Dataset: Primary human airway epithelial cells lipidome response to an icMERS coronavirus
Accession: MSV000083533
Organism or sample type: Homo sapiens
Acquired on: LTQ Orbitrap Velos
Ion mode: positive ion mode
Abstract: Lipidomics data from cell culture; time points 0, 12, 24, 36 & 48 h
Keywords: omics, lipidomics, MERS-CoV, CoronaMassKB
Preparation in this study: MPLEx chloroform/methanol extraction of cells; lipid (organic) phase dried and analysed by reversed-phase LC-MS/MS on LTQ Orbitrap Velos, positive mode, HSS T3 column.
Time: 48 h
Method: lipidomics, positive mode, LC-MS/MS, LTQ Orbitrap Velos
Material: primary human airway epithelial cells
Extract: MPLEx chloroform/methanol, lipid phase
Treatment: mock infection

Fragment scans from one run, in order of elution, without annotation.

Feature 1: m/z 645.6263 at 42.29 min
strong (>30%): 334.309
medium (5-30%): 627.487 628.532
weak (<5%): 423.253 460.390 533.424 542.424 561.289 571.389 585.434 587.405 589.579 598.657 599.693 609.451

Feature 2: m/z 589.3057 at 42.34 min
strong (>30%): 394.205 395.198
medium (5-30%): 396.202 571.621
weak (<5%): 475.363 570.938

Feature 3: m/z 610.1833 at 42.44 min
strong (>30%): 355.069
medium (5-30%): 149.045 167.055 221.084 239.094 281.051 285.009 299.061 400.984 415.036 418.994
weak (<5%): 225.042 266.998 344.976 489.055

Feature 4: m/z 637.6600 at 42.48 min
strong (>30%): 163.075 581.243
medium (5-30%): 92.861 106.891 160.111 164.954 185.032 191.828 257.012 259.106 285.250 312.323 322.699 326.341 364.013 379.923 443.011 525.184

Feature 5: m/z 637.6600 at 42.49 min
strong (>30%): 326.320 581.306
medium (5-30%): 312.351 582.285 619.558
weak (<5%): 525.319 579.569 620.415

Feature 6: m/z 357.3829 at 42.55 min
strong (>30%): 312.331 339.189
medium (5-30%): 115.013 133.074 185.226 227.193 245.174 247.209 269.213 283.211 297.151 299.173 311.276 315.106 330.376 340.174
weak (<5%): 213.265 241.182

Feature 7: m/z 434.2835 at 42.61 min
strong (>30%): 311.177
medium (5-30%): 105.064 233.130 235.157 416.376
weak (<5%): 323.012 339.316 417.245

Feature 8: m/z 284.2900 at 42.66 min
strong (>30%): 224.243 266.224 267.207
medium (5-30%): 84.011 95.123 134.137 185.222 198.142 225.136 238.200 239.246 242.242 249.194 256.320
weak (<5%): 97.101 194.098 226.070 241.227

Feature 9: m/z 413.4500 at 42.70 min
strong (>30%): 301.141
medium (5-30%): 171.005 189.016
weak (<5%): 105.070 111.044 129.055 302.143 323.326 324.336 394.436 395.328 395.439

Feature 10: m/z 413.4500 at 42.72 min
strong (>30%): 301.107 395.257
medium (5-30%): 245.165 255.145 269.213 283.125 302.116 313.097 321.233 328.005 353.330 354.225 355.290 357.418 367.188 368.309 381.395 396.333

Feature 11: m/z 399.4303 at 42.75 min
strong (>30%): 299.172
medium (5-30%): 199.085 231.171 255.166 273.219 381.378
weak (<5%): 129.085 300.348 321.273 339.291 382.405

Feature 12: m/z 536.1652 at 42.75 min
strong (>30%): 149.045 281.051 299.061 415.036
medium (5-30%): 167.055 221.084 223.063 239.095 341.017 344.976 359.028
weak (<5%): 147.065 225.042 326.965 355.069 503.106

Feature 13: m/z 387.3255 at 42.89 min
strong (>30%): 201.141
medium (5-30%): 173.090 219.128 369.301
weak (<5%): 202.110 331.323 370.306

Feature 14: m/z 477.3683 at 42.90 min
strong (>30%): 459.405 460.350
medium (5-30%): 357.143 401.328 415.289 419.391 421.481 431.513 441.437 461.241 468.844
weak (<5%): 151.039 345.949 366.420 403.402 405.319 433.261 445.515

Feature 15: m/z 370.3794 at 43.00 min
strong (>30%): 352.357
medium (5-30%): 201.961 342.374
weak (<5%): 102.091 106.887 108.027 109.102 111.116 128.107 156.138 209.170 326.345 340.357 359.430

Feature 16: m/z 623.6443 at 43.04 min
strong (>30%): 312.292
medium (5-30%): 563.467 567.404 605.431
weak (<5%): 313.326 503.533 511.296 525.240 535.315 538.291 549.508 565.510 566.273 579.263 606.300

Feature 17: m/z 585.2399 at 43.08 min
strong (>30%): 568.581 569.271
medium (5-30%): 211.167 212.133 340.028 341.002 567.340
weak (<5%): 526.292 551.407

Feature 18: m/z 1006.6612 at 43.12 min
strong (>30%): 709.446 765.297 821.449
medium (5-30%): 599.361 653.303 708.611 731.462 747.535 763.724 803.580 820.831 856.530 921.464
weak (<5%): 635.395 691.383 802.894 822.125 877.382

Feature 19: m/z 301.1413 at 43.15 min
strong (>30%): 301.141
weak (<5%): 240.232 245.078 282.278 282.315 283.319

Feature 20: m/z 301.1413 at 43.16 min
strong (>30%): 127.110 129.159 161.004 170.191 181.194 227.155 245.158 255.288 273.196
medium (5-30%): 97.077 149.180 177.818 211.008 229.062 237.276 241.215 259.243 267.857

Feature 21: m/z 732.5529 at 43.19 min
strong (>30%): 184.012
medium (5-30%): 647.267 673.525 714.673 715.668
weak (<5%): 185.099 494.517 547.462 591.554 672.533 674.379 713.839

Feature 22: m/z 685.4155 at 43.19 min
strong (>30%): 149.045 221.084 225.042 285.009 341.016 342.018 359.027 360.028
medium (5-30%): 167.055 222.085 226.043 239.094 240.095 281.051 286.010 299.061 355.068 356.070

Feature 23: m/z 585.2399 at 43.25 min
strong (>30%): 568.156
medium (5-30%): 211.218 340.012
weak (<5%): 565.934 566.690

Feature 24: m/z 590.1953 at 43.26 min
strong (>30%): 590.195
medium (5-30%): 104.111 110.969 133.086 156.042 165.792 223.795 247.203 261.926 291.232 311.255 394.191 395.196 449.799
weak (<5%): 285.357 382.682

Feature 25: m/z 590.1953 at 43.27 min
strong (>30%): 573.483
medium (5-30%): 394.269 395.323 505.252 529.502 532.462 546.721 571.615 572.602
weak (<5%): 255.322 262.208 280.136 368.401 396.224 447.203 474.171 485.480 574.366

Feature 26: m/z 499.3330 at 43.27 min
strong (>30%): 443.270
medium (5-30%): 387.208 499.333

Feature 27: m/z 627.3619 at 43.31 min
strong (>30%): 429.286 505.307
medium (5-30%): 167.059 193.063 221.142 297.201 309.210 325.201 609.502
weak (<5%): 233.175 311.269 323.313 351.331 427.412 549.479 569.436 591.491 610.453

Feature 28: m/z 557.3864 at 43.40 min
strong (>30%): 501.372 538.892 539.520 540.340 549.129
medium (5-30%): 268.229 371.280 372.340 413.268 463.473 469.201 472.193 473.239 497.348 499.371 513.429 521.507 522.457

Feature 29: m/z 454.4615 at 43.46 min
strong (>30%): 394.446 436.427 437.414
medium (5-30%): 268.198 325.294 329.281 352.436 366.413 369.190 395.402 396.396 408.488 411.309 413.281 418.353 419.466
weak (<5%): 397.320 438.448

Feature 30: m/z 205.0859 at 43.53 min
strong (>30%): 145.115 148.938
medium (5-30%): 105.018 123.049 133.042 164.029 177.153 186.176 187.077 188.237
weak (<5%): 137.064 147.174

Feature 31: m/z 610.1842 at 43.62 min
strong (>30%): 355.070
medium (5-30%): 149.045 167.055 221.084 239.095 281.051 285.009 299.061 400.984 415.036 418.995
weak (<5%): 225.043 266.998 344.976 373.080 489.055

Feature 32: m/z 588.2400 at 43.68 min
strong (>30%): 570.589 571.297
medium (5-30%): 153.106 181.131 211.163 212.159 342.011 476.511 503.427 527.800 528.538 544.593 553.461 569.551
weak (<5%): 277.264 343.073 530.421 558.464

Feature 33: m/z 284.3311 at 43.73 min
strong (>30%): 266.264 267.296
medium (5-30%): 72.086 95.064 97.126 183.194 200.021 239.202 245.260 250.220 252.247 253.183
weak (<5%): 84.092 209.145 214.094 238.245 243.249 249.183

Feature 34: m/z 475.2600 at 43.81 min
strong (>30%): 207.091 299.116 313.143 355.210 419.229 457.412
medium (5-30%): 129.059 221.073 315.187 341.210 363.297 415.258 417.389 418.376 456.481 458.388
weak (<5%): 166.992 193.122

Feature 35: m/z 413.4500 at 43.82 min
strong (>30%): 301.141
medium (5-30%): 171.005 189.016 381.326
weak (<5%): 109.100 129.055 298.310 299.313 324.329 395.331

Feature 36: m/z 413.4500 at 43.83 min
strong (>30%): 301.087 395.251
medium (5-30%): 209.257 255.214 257.172 269.274 273.177 283.151 287.316 313.128 325.220 329.196 353.348 355.166 357.322 377.266 381.396 396.244

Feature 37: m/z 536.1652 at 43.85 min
strong (>30%): 149.045 281.051 299.061 415.036
medium (5-30%): 167.055 221.084 223.063 239.095 341.018 344.976 359.028
weak (<5%): 147.065 225.043 326.965 355.068 503.106

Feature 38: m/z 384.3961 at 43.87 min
strong (>30%): 324.334
medium (5-30%): 273.235 323.331 367.375
weak (<5%): 109.064 109.102 273.148 278.704 322.024 329.173 357.239

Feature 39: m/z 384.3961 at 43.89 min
strong (>30%): 324.341 367.294
medium (5-30%): 253.034 255.127 259.225 273.163 301.254 311.249 323.340 325.246 326.399 327.307 329.296 357.399 368.263
weak (<5%): 257.247 299.261 349.275

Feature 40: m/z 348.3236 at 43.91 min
strong (>30%): 313.182 330.291 331.203
medium (5-30%): 113.023 124.130 138.097 181.207 185.088 271.214 288.151 289.199 292.246 300.221 305.269 306.374 312.318 321.262 329.286

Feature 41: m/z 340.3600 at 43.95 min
strong (>30%): 284.337
medium (5-30%): 268.303 285.055 296.360 322.378 323.373
weak (<5%): 312.343

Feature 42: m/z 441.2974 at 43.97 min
strong (>30%): 315.269 381.195 423.247
medium (5-30%): 225.129 269.256 311.238 323.278 339.337 357.289 367.385 382.700 385.319 394.855 399.413 400.363 405.401 409.175 424.263

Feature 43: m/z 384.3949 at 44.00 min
strong (>30%): 323.364
medium (5-30%): 324.303 366.410 367.394
weak (<5%): 263.219 265.769 311.308 312.377 355.210

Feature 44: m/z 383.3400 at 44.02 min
strong (>30%): 323.212 355.353 365.292
medium (5-30%): 155.027 170.184 183.101 253.169 270.334 281.242 324.353 325.403 327.293 338.325 339.267 341.136 347.308 354.380 366.309

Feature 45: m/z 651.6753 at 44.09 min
strong (>30%): 326.341
medium (5-30%): 91.088 98.974 119.950 127.879 150.068 170.001 194.881 240.726 264.251 276.951 327.759 351.221 550.982 595.315

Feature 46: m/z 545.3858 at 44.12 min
strong (>30%): 489.494 527.442 528.424
medium (5-30%): 285.170 325.225 357.198 384.342 414.402 427.395 457.366 460.383 469.508 471.517 485.398 487.465 499.534 510.425 526.591

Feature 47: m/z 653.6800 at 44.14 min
strong (>30%): 326.322 327.306 328.337
medium (5-30%): 635.540 636.500
weak (<5%): 533.211 569.309 593.460 595.475 597.477

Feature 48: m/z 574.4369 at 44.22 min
strong (>30%): 487.383 489.336 555.758 556.511 557.479
medium (5-30%): 311.365 319.352 337.271 500.339 511.388 514.401 516.555 518.324 529.405 537.570 539.392 544.334 558.385

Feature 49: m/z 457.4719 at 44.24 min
strong (>30%): 397.202 439.316 440.405
medium (5-30%): 203.134 229.218 271.290 285.170 325.189 359.263 369.152 372.263 373.184 383.208 398.324 399.288 401.306 421.388 422.372

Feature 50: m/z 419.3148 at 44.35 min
strong (>30%): 127.098 275.141
medium (5-30%): 85.107 148.983 293.164
weak (<5%): 71.075 401.422

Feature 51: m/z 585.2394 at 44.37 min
strong (>30%): 567.368 568.266
medium (5-30%): 211.137 340.015 371.249 527.459
weak (<5%): 372.302 450.393 500.224 524.410 525.367 529.428 549.310 565.852

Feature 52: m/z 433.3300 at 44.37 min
strong (>30%): 98.984
medium (5-30%): 109.101 149.023 208.953 210.950 377.214
weak (<5%): 106.892 302.823 336.942 348.003 354.007 381.378 409.222 411.868 416.163

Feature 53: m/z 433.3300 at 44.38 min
strong (>30%): 85.094 127.074 141.043 275.128 289.103 293.138 307.274 320.943 322.903 377.319 415.397 416.400
medium (5-30%): 99.085 149.035 349.351 373.262 375.385 376.320

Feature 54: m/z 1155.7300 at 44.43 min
strong (>30%): 564.355 857.768 927.587 986.895 1069.101 1070.328 1071.166 1097.571
medium (5-30%): 553.308 802.794 815.868 880.558 1018.573 1035.856 1039.847 1041.511 1073.064 1111.662

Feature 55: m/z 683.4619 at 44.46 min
strong (>30%): 264.268 265.271 500.443
medium (5-30%): 146.981 252.268 282.279 552.609 624.436
weak (<5%): 231.846 251.125 273.256 278.106 283.280 326.339 372.952 657.148 663.973 683.466

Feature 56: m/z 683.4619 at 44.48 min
strong (>30%): 666.221
medium (5-30%): 264.215 309.247 429.061 502.551 503.534 552.649 624.517 664.829
weak (<5%): 265.307 291.332 340.977 355.132 520.631 521.578 666.922

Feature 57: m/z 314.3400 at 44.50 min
strong (>30%): 296.372
medium (5-30%): 297.180

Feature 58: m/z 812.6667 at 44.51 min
strong (>30%): 184.073 207.998
medium (5-30%): 120.966 605.549 627.531
weak (<5%): 110.021

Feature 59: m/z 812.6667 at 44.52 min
strong (>30%): 207.977 326.356 487.361 605.669 627.631 714.713 725.638
medium (5-30%): 184.046 431.330 454.381 715.577 727.651 753.543 754.673 794.737 795.694
weak (<5%): 548.325 645.672

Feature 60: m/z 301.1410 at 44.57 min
strong (>30%): 240.256 241.150 255.252 282.277 283.172 284.245
medium (5-30%): 121.107 139.075 149.085 153.084 170.019 181.113 201.259 217.165 239.099 243.180 259.111 265.244

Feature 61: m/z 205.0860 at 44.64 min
strong (>30%): 149.085
medium (5-30%): 144.143 145.162 187.156
weak (<5%): 69.036 108.098 130.149 134.032 143.189 163.027 164.109 188.212

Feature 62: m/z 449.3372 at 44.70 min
strong (>30%): 431.369
medium (5-30%): 123.056 389.332 391.368 393.006 403.286 413.328 432.300 433.155
weak (<5%): 109.063 191.198 193.109 323.188 349.350 365.224 373.425 375.440 419.508

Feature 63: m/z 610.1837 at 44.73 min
strong (>30%): 355.069
medium (5-30%): 149.045 167.055 221.084 239.095 281.051 285.009 299.061 371.046 400.984 415.036 418.995
weak (<5%): 225.042 266.999 344.976 372.050 489.055

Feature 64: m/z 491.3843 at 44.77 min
strong (>30%): 473.447
medium (5-30%): 417.365 431.373 433.422 434.473 435.345 455.438 474.417
weak (<5%): 235.214 371.242 391.452 403.269 404.366 446.399 447.361 456.308 459.456 483.115

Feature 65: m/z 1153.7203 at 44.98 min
strong (>30%): 765.741 791.499 804.661 824.448 846.151 848.509 873.239 1026.720 1092.098 1135.803
medium (5-30%): 617.166 751.541 771.469 797.729 837.930 1087.233 1136.950 1144.706

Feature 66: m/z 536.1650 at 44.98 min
strong (>30%): 149.045 281.051 299.061 415.036
medium (5-30%): 167.055 221.084 223.063 239.095 326.965 341.017 344.976 359.028
weak (<5%): 147.065 225.043 355.070

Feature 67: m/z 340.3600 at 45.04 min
strong (>30%): 280.213 284.311 322.246 323.241
medium (5-30%): 71.097 85.051 197.235 199.013 239.186 242.283 267.326 281.252 296.331 298.318 304.249 305.320 311.364 312.271

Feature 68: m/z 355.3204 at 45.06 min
strong (>30%): 81.083 99.060 337.255
medium (5-30%): 79.025 239.244 267.066 295.155 309.228 338.367
weak (<5%): 221.232 233.070 255.190 281.233 296.229 311.296 319.266 324.787 327.171

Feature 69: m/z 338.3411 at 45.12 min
strong (>30%): 303.285 320.252 321.288
medium (5-30%): 97.085 109.084 149.192 184.185 198.155 212.243 226.221 240.227 254.258 268.233 279.080 282.236 296.358 302.266
weak (<5%): 292.285

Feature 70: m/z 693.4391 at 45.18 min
strong (>30%): 635.483 665.507 675.451
medium (5-30%): 183.971 633.561 636.469 637.475 676.478
weak (<5%): 437.244 504.363 507.483 581.480 608.312 609.451 619.373 647.377 649.290 674.539

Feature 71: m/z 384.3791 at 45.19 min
strong (>30%): 323.330 366.372
medium (5-30%): 310.310 324.362 342.372
weak (<5%): 356.388

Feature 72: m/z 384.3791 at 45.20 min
strong (>30%): 323.402 366.435
medium (5-30%): 367.304
weak (<5%): 324.314

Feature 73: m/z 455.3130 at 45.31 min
strong (>30%): 413.373 437.375
medium (5-30%): 216.273 237.166 239.282 245.178 267.204 315.104 329.234 353.289 357.320 371.224 395.261 397.295 399.316 419.282 436.497 438.385

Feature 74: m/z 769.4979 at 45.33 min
strong (>30%): 431.250 459.289
medium (5-30%): 311.223 339.313 751.606
weak (<5%): 333.381 361.380 460.224 710.632
